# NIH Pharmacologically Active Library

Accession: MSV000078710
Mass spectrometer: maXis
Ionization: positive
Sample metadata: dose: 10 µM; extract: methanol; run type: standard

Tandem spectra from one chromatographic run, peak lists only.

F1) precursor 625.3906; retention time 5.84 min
> (625.3905 1.000)
> (544.4591 0.070)
> (538.0817 0.061)
> (497.3102 0.047)
> (388.7145 0.050)
> (330.2565 0.052)
> (310.9259 0.063)
> (307.0460 0.052)
> (199.0963 0.055)
> (111.0402 0.047)

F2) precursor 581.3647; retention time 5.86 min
> (581.3632 1.000)
> (579.5960 0.047)
> (551.4786 0.051)
> (505.3580 0.047)
> (469.2474 0.071)
> (287.1455 0.061)
> (188.0650 0.060)
> (183.1060 0.059)
> (171.0592 0.079)
> (157.0570 0.057)

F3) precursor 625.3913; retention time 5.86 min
> (625.3905 1.000)
> (573.6172 0.152)
> (500.2569 0.206)
> (496.1698 0.156)
> (419.1783 0.167)
> (356.1107 0.152)
> (293.2029 0.209)
> (287.1511 0.160)
> (271.1544 0.145)
> (195.1062 0.177)

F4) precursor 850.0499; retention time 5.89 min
> (809.9797 0.637)
> (808.9907 0.451)
> (807.9960 1.000)
> (687.4128 0.451)
> (543.9858 0.496)
> (519.1283 0.451)
> (492.9476 0.460)
> (418.9338 0.540)
> (357.1492 0.451)
> (287.9983 0.442)

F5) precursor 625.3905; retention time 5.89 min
> (625.3890 1.000)
> (544.0345 0.550)
> (536.8816 0.449)
> (535.5358 0.367)
> (391.1509 0.385)
> (379.9547 0.532)
> (307.1504 0.532)
> (287.9544 0.514)
> (199.1048 0.449)
> (99.9278 0.495)

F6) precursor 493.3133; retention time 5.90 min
> (493.3157 1.000)
> (476.2555 0.125)
> (423.2184 0.125)
> (368.1609 0.125)
> (311.2840 0.137)
> (310.0527 0.122)
> (242.9782 0.125)
> (185.2400 0.131)
> (176.1285 0.122)
> (155.0696 0.292)

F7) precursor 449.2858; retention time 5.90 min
> (449.2912 1.000)
> (427.2200 0.134)
> (423.1754 0.123)
> (410.9554 0.131)
> (342.2378 0.145)
> (312.1168 0.121)
> (201.0785 0.131)
> (175.1552 0.142)
> (124.1179 0.162)
> (111.0444 0.121)

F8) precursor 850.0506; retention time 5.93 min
> (846.5342 0.308)
> (809.0106 0.372)
> (808.9852 0.308)
> (808.0004 1.000)
> (675.9745 0.365)
> (369.3534 0.301)
> (343.1294 0.295)
> (312.9120 0.282)
> (299.9106 0.295)
> (267.0116 0.359)

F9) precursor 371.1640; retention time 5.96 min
> (281.0458 0.132)
> (260.1644 0.130)
> (143.1628 0.234)
> (142.1595 1.000)
> (141.1443 0.117)
> (136.0691 0.135)
> (124.1178 0.135)
> (101.1112 0.120)
> (100.1110 0.122)
> (99.0583 0.132)

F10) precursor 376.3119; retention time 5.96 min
> (311.2907 1.000)
> (213.7697 0.491)
> (190.0025 0.455)
> (189.0052 0.554)
> (157.1044 0.438)
> (128.1164 0.491)
> (123.1264 0.482)
> (102.0914 0.688)
> (101.0031 0.786)
> (68.0083 0.428)

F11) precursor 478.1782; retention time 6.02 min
> (476.3295 0.307)
> (403.1774 0.249)
> (348.1396 0.265)
> (307.2380 0.265)
> (302.9897 0.296)
> (300.7558 0.254)
> (204.1752 0.281)
> (160.1106 1.000)
> (148.1115 0.593)
> (132.0831 0.370)

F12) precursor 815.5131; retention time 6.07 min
> (815.5205 1.000)
> (742.0551 0.230)
> (685.4366 0.216)
> (656.1285 0.258)
> (611.1603 0.221)
> (481.7657 0.211)
> (408.8076 0.216)
> (290.9751 0.221)
> (159.0061 0.216)
> (157.0795 0.211)

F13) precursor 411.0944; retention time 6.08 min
> (359.2335 0.522)
> (321.1939 0.543)
> (305.0543 0.946)
> (298.0247 0.663)
> (251.0136 0.935)
> (205.8592 0.674)
> (176.1417 0.543)
> (147.1167 1.000)
> (134.0614 0.522)
> (109.0982 0.522)

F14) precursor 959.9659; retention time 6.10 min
> (687.4361 0.158)
> (686.4318 0.401)
> (685.5225 0.081)
> (685.4306 1.000)
> (585.3993 0.090)
> (580.8094 0.096)
> (571.7840 0.083)
> (471.6668 0.083)
> (329.2337 0.092)
> (301.1389 0.341)

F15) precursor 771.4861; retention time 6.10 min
> (771.4786 1.000)
> (467.1004 0.107)
> (347.1672 0.099)
> (315.1622 0.107)
> (278.1140 0.094)
> (257.1333 0.111)
> (245.1329 0.113)
> (237.1070 0.107)
> (236.9507 0.107)
> (156.0759 0.103)

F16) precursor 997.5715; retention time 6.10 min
> (922.0138 0.284)
> (764.7206 0.235)
> (686.4281 0.486)
> (685.4272 1.000)
> (674.7036 0.295)
> (609.8868 0.229)
> (399.1550 0.240)
> (336.1263 0.284)
> (335.1247 0.552)
> (190.9228 0.355)

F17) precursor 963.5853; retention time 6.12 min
> (798.5559 0.053)
> (689.3387 0.047)
> (687.4420 0.137)
> (686.4404 0.784)
> (685.4337 1.000)
> (685.2390 0.061)
> (302.1460 0.072)
> (301.1380 0.376)
> (300.1208 0.046)
> (158.0714 0.047)

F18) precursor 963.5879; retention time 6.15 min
> (922.0406 0.045)
> (703.4250 0.063)
> (687.4429 0.171)
> (686.4345 0.368)
> (685.4305 1.000)
> (685.2752 0.048)
> (633.9482 0.047)
> (304.7067 0.052)
> (301.1408 0.119)
> (288.0389 0.049)

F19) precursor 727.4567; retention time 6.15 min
> (727.4597 0.306)
> (688.4310 0.112)
> (687.4606 0.099)
> (686.4344 0.477)
> (685.4309 1.000)
> (407.1110 0.098)
> (399.2462 0.092)
> (398.2487 0.096)
> (152.8330 0.092)
> (99.0187 0.110)

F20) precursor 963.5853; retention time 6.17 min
> (691.4235 0.091)
> (687.4401 0.131)
> (686.5677 0.141)
> (686.4434 0.260)
> (685.4332 1.000)
> (675.5252 0.121)
> (644.7479 0.101)
> (461.0972 0.105)
> (414.1284 0.093)
> (301.1438 0.249)

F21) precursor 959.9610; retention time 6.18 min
> (786.4642 0.241)
> (687.4476 0.508)
> (686.4550 0.529)
> (685.4371 1.000)
> (575.2487 0.272)
> (482.9719 0.241)
> (301.1372 0.686)
> (284.8959 0.293)
> (226.2201 0.230)
> (129.9816 0.230)

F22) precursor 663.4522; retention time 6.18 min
> (552.3279 0.154)
> (551.3234 0.349)
> (496.2718 0.404)
> (495.2638 0.945)
> (440.2056 0.475)
> (439.2014 1.000)
> (384.1453 0.286)
> (383.1392 0.561)
> (328.0829 0.198)
> (327.0760 0.404)

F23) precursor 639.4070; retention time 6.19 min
> (639.4039 1.000)
> (534.6519 0.094)
> (513.2769 0.101)
> (480.7917 0.089)
> (289.0654 0.092)
> (277.0858 0.081)
> (271.1511 0.080)
> (269.1915 0.099)
> (226.0812 0.297)
> (62.9994 0.110)

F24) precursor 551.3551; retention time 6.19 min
> (551.3546 1.000)
> (538.3075 0.073)
> (524.1240 0.082)
> (465.2465 0.119)
> (404.4888 0.073)
> (372.1583 0.071)
> (201.0726 0.084)
> (166.0519 0.071)
> (117.9544 0.119)
> (115.9631 0.071)

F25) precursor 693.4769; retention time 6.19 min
> (693.4776 1.000)
> (616.1989 0.085)
> (546.7168 0.077)
> (456.1657 0.096)
> (376.0502 0.088)
> (343.2213 0.074)
> (226.9271 0.086)
> (222.8917 0.083)
> (220.9408 0.081)
> (156.9447 0.072)

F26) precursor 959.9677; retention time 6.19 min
> (686.4722 0.417)
> (686.4330 0.358)
> (686.2496 0.289)
> (685.4371 1.000)
> (681.3989 0.230)
> (430.1702 0.251)
> (418.9134 0.235)
> (398.0817 0.289)
> (291.2228 0.225)
> (261.0511 0.241)

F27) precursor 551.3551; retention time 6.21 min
> (551.3539 1.000)
> (465.2434 0.170)
> (324.9355 0.084)
> (303.1625 0.080)
> (271.1511 0.132)
> (262.7259 0.103)
> (243.1144 0.100)
> (166.0852 0.076)
> (155.0778 0.080)
> (56.9500 0.073)

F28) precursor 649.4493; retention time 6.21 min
> (649.4498 1.000)
> (647.7329 0.060)
> (593.0174 0.057)
> (481.2574 0.115)
> (461.1185 0.059)
> (315.1902 0.057)
> (237.1374 0.057)
> (210.0552 0.059)
> (191.1069 0.064)
> (169.0921 0.076)

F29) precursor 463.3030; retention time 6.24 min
> (463.3025 1.000)
> (459.2018 0.092)
> (455.7409 0.100)
> (337.1638 0.131)
> (282.9475 0.096)
> (227.0622 0.092)
> (186.0833 0.090)
> (171.0935 0.114)
> (145.0176 0.106)
> (121.1074 0.102)

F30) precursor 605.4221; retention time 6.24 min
> (605.4260 1.000)
> (412.2958 0.109)
> (378.0716 0.077)
> (362.2576 0.077)
> (315.1966 0.155)
> (292.0897 0.095)
> (201.1010 0.086)
> (156.0336 0.084)
> (147.0307 0.088)
> (124.0824 0.093)

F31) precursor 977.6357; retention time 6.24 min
> (707.9892 0.108)
> (689.5961 0.110)
> (687.4296 0.300)
> (686.4348 0.499)
> (685.4343 1.000)
> (616.1597 0.151)
> (589.5574 0.115)
> (315.1851 0.113)
> (286.9658 0.103)
> (277.9247 0.110)

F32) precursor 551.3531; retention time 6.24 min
> (551.3578 1.000)
> (468.1663 0.206)
> (340.8068 0.227)
> (292.1339 0.236)
> (258.1459 0.197)
> (248.9869 0.197)
> (199.0150 0.202)
> (138.9514 0.189)
> (117.9631 0.193)
> (115.9613 0.189)

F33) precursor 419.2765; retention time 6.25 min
> (419.2733 1.000)
> (377.1811 0.249)
> (360.7440 0.245)
> (352.1466 0.223)
> (293.1378 0.227)
> (291.1923 0.258)
> (257.1395 0.193)
> (225.0901 0.197)
> (142.0631 0.215)
> (122.0665 0.223)

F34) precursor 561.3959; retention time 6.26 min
> (561.3958 1.000)
> (541.0125 0.115)
> (492.7268 0.096)
> (405.4101 0.104)
> (393.2124 0.108)
> (371.1548 0.091)
> (294.1136 0.130)
> (251.1744 0.089)
> (123.1154 0.106)
> (117.0548 0.089)

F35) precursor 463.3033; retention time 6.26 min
> (463.3022 1.000)
> (441.2585 0.311)
> (387.0210 0.295)
> (356.1242 0.300)
> (302.1585 0.284)
> (225.0453 0.253)
> (171.0607 0.242)
> (169.0455 0.268)
> (140.9835 0.258)
> (133.0998 0.295)

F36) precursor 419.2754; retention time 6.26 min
> (419.2744 1.000)
> (387.9573 0.169)
> (349.2766 0.150)
> (344.1254 0.192)
> (343.1771 0.165)
> (328.1762 0.158)
> (308.1559 0.169)
> (293.1320 0.161)
> (278.0740 0.165)
> (223.1295 0.165)

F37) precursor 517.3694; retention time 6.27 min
> (517.3716 1.000)
> (484.9994 0.113)
> (450.8000 0.100)
> (442.2876 0.100)
> (409.7456 0.093)
> (349.1873 0.102)
> (253.1845 0.095)
> (226.9542 0.104)
> (212.9295 0.121)
> (195.0979 0.108)

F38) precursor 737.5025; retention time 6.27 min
> (737.4996 1.000)
> (595.2881 0.148)
> (556.0734 0.180)
> (506.3564 0.148)
> (500.8493 0.145)
> (451.8487 0.145)
> (403.2610 0.145)
> (399.8669 0.160)
> (254.8848 0.148)
> (166.1263 0.188)

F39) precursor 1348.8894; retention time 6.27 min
> (949.2869 0.056)
> (687.4366 0.261)
> (686.4337 0.454)
> (685.4292 1.000)
> (631.8203 0.054)
> (608.4078 0.065)
> (558.1827 0.055)
> (515.3714 0.061)
> (437.8035 0.072)
> (134.9986 0.051)

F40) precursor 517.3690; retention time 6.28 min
> (517.3688 1.000)
> (385.0499 0.112)
> (358.1627 0.119)
> (349.1956 0.169)
> (337.9284 0.130)
> (301.8643 0.107)
> (239.1553 0.112)
> (225.9238 0.110)
> (157.0195 0.116)
> (142.0276 0.096)

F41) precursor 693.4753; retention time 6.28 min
> (693.4745 1.000)
> (690.4792 0.130)
> (600.2123 0.125)
> (580.5115 0.180)
> (466.1627 0.122)
> (447.2529 0.116)
> (430.8887 0.114)
> (419.8671 0.125)
> (398.1889 0.136)
> (221.1508 0.127)

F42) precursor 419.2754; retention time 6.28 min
> (419.2734 1.000)
> (353.2191 0.345)
> (339.2123 0.338)
> (331.2335 0.379)
> (253.0799 0.372)
> (185.1071 0.297)
> (168.0919 0.317)
> (151.9386 0.345)
> (116.0834 0.303)
> (109.1064 0.303)

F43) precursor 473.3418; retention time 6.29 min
> (473.3435 1.000)
> (444.7646 0.109)
> (382.1458 0.114)
> (376.3860 0.135)
> (331.1176 0.107)
> (330.3430 0.114)
> (214.0985 0.109)
> (161.0252 0.129)
> (140.1481 0.147)
> (119.0528 0.114)

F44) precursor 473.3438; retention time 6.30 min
> (473.3423 1.000)
> (426.8741 0.221)
> (378.2030 0.170)
> (277.9080 0.177)
> (219.9537 0.196)
> (190.9611 0.173)
> (166.1494 0.159)
> (135.1419 0.173)
> (133.0883 0.166)
> (101.0611 0.155)

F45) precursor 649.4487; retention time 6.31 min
> (649.4452 1.000)
> (603.9386 0.071)
> (585.1002 0.079)
> (575.1197 0.078)
> (488.5076 0.087)
> (374.7621 0.086)
> (373.2418 0.078)
> (352.1203 0.086)
> (251.1711 0.073)
> (135.1535 0.087)

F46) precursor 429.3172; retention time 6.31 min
> (429.3150 1.000)
> (408.4894 0.311)
> (352.8041 0.270)
> (340.3328 0.275)
> (291.1820 0.270)
> (226.1064 0.287)
> (149.0745 0.258)
> (132.0868 0.275)
> (128.0623 0.270)
> (115.9655 0.311)

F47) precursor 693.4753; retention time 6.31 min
> (693.4764 1.000)
> (551.3383 0.250)
> (491.6845 0.300)
> (453.0635 0.281)
> (349.9724 0.262)
> (333.1488 0.256)
> (309.1558 0.325)
> (207.0173 0.256)
> (201.0529 0.256)
> (71.1005 0.306)

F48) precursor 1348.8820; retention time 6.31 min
> (972.2603 0.044)
> (688.4265 0.101)
> (687.4333 0.082)
> (686.4361 0.639)
> (685.4344 1.000)
> (685.2905 0.050)
> (639.6485 0.048)
> (556.7258 0.053)
> (495.2569 0.043)
> (407.1390 0.046)

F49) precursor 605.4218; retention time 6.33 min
> (605.4250 1.000)
> (599.0573 0.099)
> (509.1143 0.104)
> (380.8552 0.104)
> (361.8484 0.104)
> (357.0374 0.122)
> (285.1680 0.109)
> (270.8202 0.111)
> (123.0778 0.095)
> (97.0677 0.129)

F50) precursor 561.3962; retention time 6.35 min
> (561.3951 1.000)
> (504.3162 0.112)
> (481.3507 0.123)
> (381.2322 0.086)
> (253.1624 0.105)
> (251.1523 0.114)
> (225.1020 0.086)
> (200.1002 0.088)
> (165.8776 0.095)
> (159.0814 0.092)

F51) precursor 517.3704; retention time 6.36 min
> (517.3687 1.000)
> (515.3940 0.078)
> (478.7952 0.081)
> (345.9295 0.072)
> (301.7642 0.102)
> (269.0153 0.080)
> (231.0957 0.074)
> (228.1912 0.070)
> (224.0312 0.074)
> (214.1365 0.070)

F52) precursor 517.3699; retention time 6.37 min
> (517.3683 1.000)
> (440.9951 0.100)
> (385.6752 0.117)
> (340.9317 0.095)
> (296.8369 0.119)
> (261.0576 0.128)
> (233.1091 0.102)
> (164.1136 0.102)
> (153.1038 0.100)
> (103.0941 0.128)

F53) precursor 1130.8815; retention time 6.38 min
> (685.4299 0.069)
> (470.4442 0.050)
> (469.4420 0.390)
> (468.4385 1.000)
> (370.3514 0.071)
> (369.3549 0.056)
> (368.3520 0.208)
> (328.3177 0.059)
> (312.3029 0.072)
> (311.2900 0.108)

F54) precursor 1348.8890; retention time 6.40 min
> (1200.5187 0.025)
> (703.4491 0.035)
> (688.4487 0.028)
> (687.4366 0.179)
> (686.4348 0.454)
> (685.4324 1.000)
> (647.1149 0.029)
> (637.4003 0.026)
> (397.1450 0.025)
> (162.0497 0.028)

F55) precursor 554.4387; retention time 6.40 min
> (487.3029 0.244)
> (433.9140 0.258)
> (366.3335 0.366)
> (364.1311 0.314)
> (341.3343 0.347)
> (340.3186 1.000)
> (283.2586 0.517)
> (123.1139 0.404)
> (102.0947 0.235)
> (97.0794 0.277)

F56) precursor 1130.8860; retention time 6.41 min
> (789.2851 0.067)
> (737.7883 0.097)
> (470.4503 0.071)
> (470.2280 0.068)
> (469.4430 0.375)
> (468.4392 1.000)
> (371.1620 0.068)
> (369.3535 0.092)
> (368.3488 0.120)
> (330.3285 0.079)

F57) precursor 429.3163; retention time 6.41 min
> (429.3187 1.000)
> (403.2008 0.143)
> (323.7419 0.134)
> (271.1838 0.131)
> (251.0228 0.188)
> (215.1803 0.143)
> (206.9542 0.167)
> (152.0417 0.131)
> (140.1479 0.164)
> (52.0165 0.143)

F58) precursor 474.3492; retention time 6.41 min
> (474.3432 1.000)
> (472.3263 0.458)
> (428.3433 0.392)
> (385.1748 0.392)
> (374.0535 0.458)
> (370.3519 0.392)
> (351.1237 0.420)
> (280.9622 0.420)
> (278.9707 0.449)
> (109.0981 0.374)

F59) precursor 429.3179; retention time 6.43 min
> (429.3159 1.000)
> (412.3160 0.144)
> (357.1954 0.150)
> (308.2328 0.126)
> (228.9435 0.124)
> (214.1569 0.131)
> (203.2262 0.113)
> (168.1436 0.121)
> (150.1872 0.134)
> (107.0889 0.113)

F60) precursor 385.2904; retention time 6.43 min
> (385.2914 1.000)
> (378.3735 0.097)
> (325.9841 0.078)
> (310.3224 0.091)
> (309.2037 0.088)
> (290.1573 0.095)
> (289.2054 0.084)
> (215.0519 0.082)
> (187.1573 0.086)
> (137.1345 0.091)

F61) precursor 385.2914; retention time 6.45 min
> (385.2924 1.000)
> (324.2365 0.183)
> (313.2393 0.228)
> (293.0667 0.241)
> (272.1649 0.183)
> (264.9988 0.237)
> (178.1363 0.196)
> (160.0569 0.223)
> (158.9935 0.192)
> (120.0082 0.179)

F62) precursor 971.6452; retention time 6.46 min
> (706.2161 0.027)
> (687.4366 0.139)
> (686.4368 0.469)
> (685.4342 1.000)
> (584.5662 0.027)
> (370.8694 0.030)
> (334.9424 0.026)
> (310.2021 0.046)
> (309.2001 0.103)
> (225.1020 0.030)

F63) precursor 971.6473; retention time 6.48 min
> (687.4327 0.136)
> (686.4360 0.265)
> (685.4358 1.000)
> (536.4896 0.060)
> (451.4889 0.055)
> (411.0760 0.065)
> (311.2507 0.059)
> (311.2134 0.122)
> (309.2030 0.155)
> (309.1402 0.069)

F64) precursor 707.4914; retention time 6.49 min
> (707.4865 1.000)
> (608.3807 0.078)
> (607.3948 0.105)
> (551.3271 0.086)
> (508.1176 0.070)
> (497.2874 0.073)
> (496.2645 0.100)
> (495.2714 0.134)
> (350.2590 0.073)
> (219.9773 0.073)

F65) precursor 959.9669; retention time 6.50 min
> (744.0671 0.127)
> (687.4395 0.189)
> (686.4390 0.303)
> (685.4347 1.000)
> (437.4201 0.127)
> (302.2032 0.129)
> (297.2397 0.442)
> (297.1660 0.134)
> (258.1328 0.129)
> (255.1930 0.136)

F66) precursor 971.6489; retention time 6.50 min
> (850.9979 0.167)
> (812.8536 0.157)
> (687.4385 0.350)
> (686.4419 0.899)
> (685.4333 1.000)
> (685.2330 0.163)
> (312.2415 0.160)
> (310.1995 0.150)
> (308.2675 0.180)
> (308.1871 0.180)

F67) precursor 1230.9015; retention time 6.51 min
> (852.9731 0.183)
> (685.4211 0.241)
> (570.4697 0.273)
> (569.4575 0.658)
> (568.4546 1.000)
> (369.3551 0.288)
> (368.3567 0.496)
> (147.0016 0.176)
> (123.1131 0.237)
> (123.0314 0.169)

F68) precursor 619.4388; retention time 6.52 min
> (619.4385 1.000)
> (517.7365 0.065)
> (489.8410 0.054)
> (437.2583 0.061)
> (371.1680 0.061)
> (352.9421 0.062)
> (325.1721 0.071)
> (277.0689 0.078)
> (259.9458 0.055)
> (131.0684 0.055)

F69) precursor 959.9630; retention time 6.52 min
> (794.9815 0.264)
> (686.4446 0.871)
> (685.4320 1.000)
> (683.6549 0.264)
> (497.3493 0.287)
> (302.1789 0.281)
> (301.1487 0.489)
> (300.1962 0.264)
> (299.1144 0.270)
> (297.2309 0.551)

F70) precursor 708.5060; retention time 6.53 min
> (690.3898 0.422)
> (607.3859 0.689)
> (551.3244 1.000)
> (496.2535 0.569)
> (495.2564 0.983)
> (440.1966 0.457)
> (439.1974 0.896)
> (368.3449 0.440)
> (307.1118 0.422)
> (190.9169 0.500)

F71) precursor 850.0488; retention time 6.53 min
> (848.3635 0.555)
> (807.9954 1.000)
> (490.7489 0.446)
> (468.7485 0.509)
> (455.3367 0.418)
> (395.8211 0.418)
> (341.2364 0.500)
> (246.7712 0.455)
> (184.0659 0.491)
> (169.0738 0.427)

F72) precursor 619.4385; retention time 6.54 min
> (619.4370 1.000)
> (617.5710 0.038)
> (377.6920 0.048)
> (373.2184 0.039)
> (322.2689 0.087)
> (321.1756 0.037)
> (311.8983 0.040)
> (289.2085 0.038)
> (186.1211 0.044)
> (161.1362 0.038)

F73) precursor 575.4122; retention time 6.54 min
> (575.4133 1.000)
> (573.2545 0.058)
> (572.3495 0.066)
> (570.3038 0.067)
> (482.1845 0.068)
> (425.3741 0.057)
> (409.1089 0.072)
> (240.1998 0.058)
> (196.0998 0.073)
> (190.0874 0.060)

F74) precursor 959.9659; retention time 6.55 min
> (703.4465 0.346)
> (686.4376 0.375)
> (685.4183 1.000)
> (496.2663 0.273)
> (301.1868 0.273)
> (301.1452 0.293)
> (300.2885 0.542)
> (299.2349 0.273)
> (298.1570 0.498)
> (282.2880 0.268)

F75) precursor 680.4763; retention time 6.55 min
> (663.4214 0.191)
> (608.3928 0.180)
> (607.3858 0.340)
> (552.3237 0.273)
> (551.3185 0.317)
> (495.2641 1.000)
> (440.2063 0.317)
> (439.1999 0.683)
> (384.1382 0.196)
> (383.1382 0.178)

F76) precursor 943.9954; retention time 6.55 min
> (747.3605 0.160)
> (686.4412 0.311)
> (685.4278 1.000)
> (608.0930 0.142)
> (595.7683 0.145)
> (534.8033 0.177)
> (504.2486 0.151)
> (391.0679 0.163)
> (332.8871 0.148)
> (284.1671 0.148)

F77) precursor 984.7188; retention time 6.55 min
> (742.2275 0.037)
> (687.4397 0.130)
> (686.4359 0.375)
> (685.4336 1.000)
> (680.9464 0.035)
> (670.2430 0.035)
> (325.2666 0.075)
> (324.1752 0.035)
> (323.2766 0.074)
> (322.2638 0.053)

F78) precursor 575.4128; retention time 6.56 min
> (575.4103 1.000)
> (571.4453 0.045)
> (539.3375 0.057)
> (468.2705 0.057)
> (385.4482 0.052)
> (354.9343 0.046)
> (334.8729 0.049)
> (269.8514 0.063)
> (191.9056 0.047)
> (90.9644 0.046)

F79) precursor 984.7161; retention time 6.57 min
> (701.4160 0.071)
> (688.4384 0.111)
> (687.4366 0.165)
> (686.4361 0.723)
> (685.4349 1.000)
> (655.0067 0.070)
> (327.2248 0.065)
> (322.2682 0.150)
> (321.7966 0.074)
> (321.2470 0.089)

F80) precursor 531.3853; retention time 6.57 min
> (531.3873 1.000)
> (358.3622 0.081)
> (349.8717 0.088)
> (349.1811 0.142)
> (331.2153 0.069)
> (206.9341 0.079)
> (191.1344 0.098)
> (179.1124 0.088)
> (115.0756 0.088)
> (88.0141 0.088)

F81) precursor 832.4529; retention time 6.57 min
> (832.4493 0.298)
> (687.4353 0.191)
> (685.4308 0.272)
> (487.0393 0.213)
> (327.1215 0.544)
> (297.1084 0.276)
> (296.1027 1.000)
> (295.0904 0.357)
> (173.0766 0.412)
> (171.0543 0.180)

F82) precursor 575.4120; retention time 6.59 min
> (575.4139 1.000)
> (573.4501 0.296)
> (519.3730 0.196)
> (488.5383 0.312)
> (417.3545 0.206)
> (404.3405 0.190)
> (294.8819 0.190)
> (287.9948 0.233)
> (285.1679 0.212)
> (220.9377 0.175)

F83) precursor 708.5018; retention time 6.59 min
> (708.4967 0.756)
> (663.4560 0.461)
> (552.3394 0.475)
> (551.3192 1.000)
> (496.2730 0.864)
> (495.2546 0.381)
> (440.2177 0.417)
> (437.4868 0.396)
> (383.1476 0.554)
> (383.1419 0.763)

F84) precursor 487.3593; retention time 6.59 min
> (487.3581 1.000)
> (481.5032 0.089)
> (459.4275 0.074)
> (409.2218 0.082)
> (381.0221 0.094)
> (340.1895 0.103)
> (329.2622 0.108)
> (305.1653 0.091)
> (298.8977 0.079)
> (109.1043 0.077)

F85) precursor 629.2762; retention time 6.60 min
> (310.1617 0.664)
> (309.1599 1.000)
> (211.0804 0.438)
> (199.0766 0.469)
> (162.1282 0.383)
> (162.0598 0.508)
> (160.1221 0.383)
> (144.0867 0.477)
> (113.0647 0.453)
> (79.0016 0.406)

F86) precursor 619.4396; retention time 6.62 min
> (619.4340 1.000)
> (612.8683 0.113)
> (553.2465 0.091)
> (444.8022 0.085)
> (341.8472 0.095)
> (341.1851 0.089)
> (173.0540 0.095)
> (155.1050 0.133)
> (145.1230 0.087)
> (124.0069 0.089)

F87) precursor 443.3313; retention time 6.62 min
> (443.3335 1.000)
> (375.1359 0.116)
> (353.6779 0.148)
> (352.6767 0.158)
> (331.1573 0.121)
> (261.1284 0.119)
> (249.0966 0.114)
> (242.1347 0.144)
> (184.9879 0.123)
> (165.9903 0.116)

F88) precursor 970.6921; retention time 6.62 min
> (779.6578 0.097)
> (687.4425 0.139)
> (686.4385 0.567)
> (685.6030 0.089)
> (685.4331 1.000)
> (498.4198 0.084)
> (432.9195 0.073)
> (309.1223 0.174)
> (305.2626 0.081)
> (294.9571 0.084)

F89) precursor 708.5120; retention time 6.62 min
> (664.4599 0.383)
> (608.3921 0.260)
> (607.3836 0.495)
> (495.2672 0.602)
> (441.3459 0.311)
> (439.2003 1.000)
> (424.1232 0.245)
> (384.1469 0.260)
> (383.1370 0.326)
> (69.0661 0.275)

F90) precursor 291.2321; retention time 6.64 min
> (198.8968 0.105)
> (190.0682 0.109)
> (180.1109 0.265)
> (179.1057 1.000)
> (167.8623 0.131)
> (161.0882 0.120)
> (152.9879 0.167)
> (146.1101 0.149)
> (139.9078 0.138)
> (105.0778 0.175)

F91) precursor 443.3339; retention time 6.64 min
> (443.3370 1.000)
> (404.2043 0.137)
> (374.3459 0.103)
> (359.1614 0.120)
> (353.6793 0.173)
> (352.6822 0.232)
> (325.1411 0.116)
> (191.1463 0.099)
> (189.1774 0.129)
> (128.1027 0.110)

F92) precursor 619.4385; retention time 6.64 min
> (619.4365 1.000)
> (589.6776 0.140)
> (478.4290 0.151)
> (417.2405 0.144)
> (399.0391 0.193)
> (370.7962 0.140)
> (283.0041 0.151)
> (218.8569 0.144)
> (128.9489 0.158)
> (74.9731 0.197)

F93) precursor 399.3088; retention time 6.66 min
> (399.3083 1.000)
> (353.1815 0.183)
> (352.6720 0.179)
> (325.6568 0.223)
> (309.0366 0.195)
> (294.0689 0.187)
> (270.1817 0.207)
> (265.7864 0.187)
> (232.0616 0.195)
> (97.0990 0.187)

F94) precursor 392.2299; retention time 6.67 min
> (361.0838 0.442)
> (288.0284 0.460)
> (177.1122 0.469)
> (175.1496 0.531)
> (150.0309 0.522)
> (149.0258 0.496)
> (147.1162 1.000)
> (136.9316 0.442)
> (121.0306 0.522)
> (102.9263 0.416)

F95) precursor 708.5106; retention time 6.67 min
> (663.4221 0.407)
> (649.3755 0.407)
> (648.3835 0.463)
> (552.3224 0.457)
> (551.3241 1.000)
> (496.2499 0.364)
> (495.2624 0.710)
> (439.2026 0.568)
> (383.1343 0.420)
> (328.0785 0.444)

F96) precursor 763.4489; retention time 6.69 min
> (760.9810 0.200)
> (687.4400 0.302)
> (686.4429 0.461)
> (685.4390 1.000)
> (677.4399 0.200)
> (625.1135 0.216)
> (452.2840 0.204)
> (281.0787 0.233)
> (202.1039 0.208)
> (186.0939 0.253)

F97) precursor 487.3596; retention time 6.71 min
> (487.3589 1.000)
> (385.2450 0.113)
> (310.8342 0.132)
> (303.1554 0.116)
> (279.1368 0.111)
> (278.8709 0.102)
> (190.9775 0.118)
> (177.9741 0.123)
> (165.0940 0.106)
> (151.1031 0.151)

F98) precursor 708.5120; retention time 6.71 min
> (664.4440 0.196)
> (663.4631 0.204)
> (607.3808 0.332)
> (551.3278 0.504)
> (515.1224 0.200)
> (498.2686 0.192)
> (496.2717 0.216)
> (495.2635 1.000)
> (440.2043 0.240)
> (383.1450 0.408)

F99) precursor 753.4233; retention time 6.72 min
> (686.4403 0.441)
> (685.4441 1.000)
> (683.3897 0.335)
> (620.4200 0.298)
> (540.0726 0.311)
> (536.9919 0.354)
> (465.2990 0.311)
> (417.1796 0.348)
> (414.9183 0.267)
> (351.7019 0.267)

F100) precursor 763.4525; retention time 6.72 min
> (686.4396 0.469)
> (685.4337 1.000)
> (685.0765 0.296)
> (552.3171 0.309)
> (498.2065 0.309)
> (476.1896 0.302)
> (315.1440 0.352)
> (173.0933 0.290)
> (149.0477 0.346)
> (101.0731 0.309)
